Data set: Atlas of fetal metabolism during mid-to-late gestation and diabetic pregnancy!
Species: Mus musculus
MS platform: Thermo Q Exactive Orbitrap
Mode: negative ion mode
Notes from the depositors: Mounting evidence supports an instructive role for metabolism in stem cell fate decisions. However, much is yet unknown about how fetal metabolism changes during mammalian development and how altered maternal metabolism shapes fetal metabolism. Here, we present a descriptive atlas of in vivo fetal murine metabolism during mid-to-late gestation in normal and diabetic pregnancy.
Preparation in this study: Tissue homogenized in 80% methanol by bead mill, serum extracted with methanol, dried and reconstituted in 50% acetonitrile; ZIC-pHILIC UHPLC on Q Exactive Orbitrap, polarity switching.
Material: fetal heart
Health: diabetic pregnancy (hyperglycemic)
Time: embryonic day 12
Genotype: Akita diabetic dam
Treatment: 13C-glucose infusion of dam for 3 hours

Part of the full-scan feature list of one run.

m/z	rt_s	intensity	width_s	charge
176.055	277	1.5e5	32	1
103.013	277	1.4e5	29	-
328.098	277	1.0e5	16	-
251.031	277	8.2e4	32	-
300.119	277	7.5e4	29	-
182.897	277	4.8e4	42	-
123.987	277	4.4e4	25	-
283.088	277	3.8e4	19	-
241.898	277	3.3e4	13	-
320.083	277	3.3e4	25	-
166.076	277	2.9e4	96	-
349.085	277	2.7e4	22	-
121.043	277	2.6e4	64	-
231.097	277	2.6e4	29	-
205.081	277	2.5e4	22	-
162.938	277	2.4e4	13	-
161.092	277	2.4e4	22	-
124.982	277	2.3e4	19	-
298.077	277	2.2e4	22	-
146.984	277	1.8e4	16	-
399.078	277	1.5e4	16	-
287.085	277	1.3e4	16	-
214.070	277	1.2e4	32	-
158.117	280	1.2e5	35	1
264.108	280	1.2e5	38	1
239.986	280	5.6e4	22	-
130.102	280	5.2e4	41	-
136.006	280	5.1e4	35	-
179.065	280	4.5e4	29	-
245.102	280	3.7e4	58	-
220.118	280	3.1e4	38	-
151.024	280	2.8e4	25	-
130.092	280	2.7e4	19	-
278.123	280	2.7e4	35	-
184.097	280	2.5e4	38	-
341.118	280	2.2e4	25	-
310.095	280	1.7e4	32	-
184.929	280	1.6e4	29	-
121.032	280	1.2e4	25	-
201.112	283	1.4e5	45	-
250.067	283	2.7e4	22	-
142.994	283	2.6e4	54	-
257.088	283	2.1e4	38	-
207.065	283	1.9e4	57	-
148.049	283	1.7e4	26	-
286.090	283	1.6e4	35	-
329.084	283	1.6e4	25	-
130.013	283	1.4e4	25	-
128.070	283	1.3e4	29	-
290.123	283	1.2e4	22	-
390.132	287	9.7e4	38	1
144.974	287	5.7e4	147	-
348.090	287	4.8e4	41	-
153.029	287	3.4e4	32	-
114.018	287	2.4e4	109	-
253.049	287	1.8e4	25	-
476.169	287	1.7e4	35	-
165.029	287	1.7e4	29	-
187.083	287	1.6e4	32	-
223.991	287	1.4e4	13	-
159.101	287	1.0e4	19	-
187.071	290	1.2e5	29	-
126.018	290	9.7e4	29	-
209.040	290	6.0e4	22	-
266.062	290	5.3e4	22	-
241.107	290	4.1e4	45	-
229.107	290	4.0e4	70	-
233.020	290	3.8e4	16	-
296.072	290	3.5e4	19	-
195.043	290	3.3e4	26	-
131.008	290	1.9e4	26	-
266.089	290	1.9e4	32	-
189.087	290	1.4e4	25	-
88.002	290	1.3e4	54	-
198.953	290	1.2e4	16	-
361.149	290	1.2e4	19	-
199.071	293	1.9e5	23	1
231.022	293	8.2e4	19	-
285.092	293	4.1e4	19	-
317.099	293	3.7e4	32	-
283.132	293	2.8e4	22	-
168.026	293	2.5e4	19	-
188.035	293	2.5e4	16	-
146.064	293	2.5e4	23	-
182.011	293	2.1e4	22	-
157.015	293	2.0e4	32	-
100.039	293	1.9e4	99	-
166.047	293	1.8e4	41	-
198.003	293	1.8e4	84	-
268.058	293	1.6e4	19	-
224.091	293	1.4e4	44	-
418.127	293	1.3e4	26	-
272.018	293	1.2e4	16	-
148.061	293	1.2e4	26	-
109.039	293	1.1e4	25	-
134.081	293	1.0e4	22	-
139.013	296	1.9e5	29	1
95.023	296	6.7e4	29	-
74.023	296	4.7e4	32	-
291.137	296	4.2e4	19	-
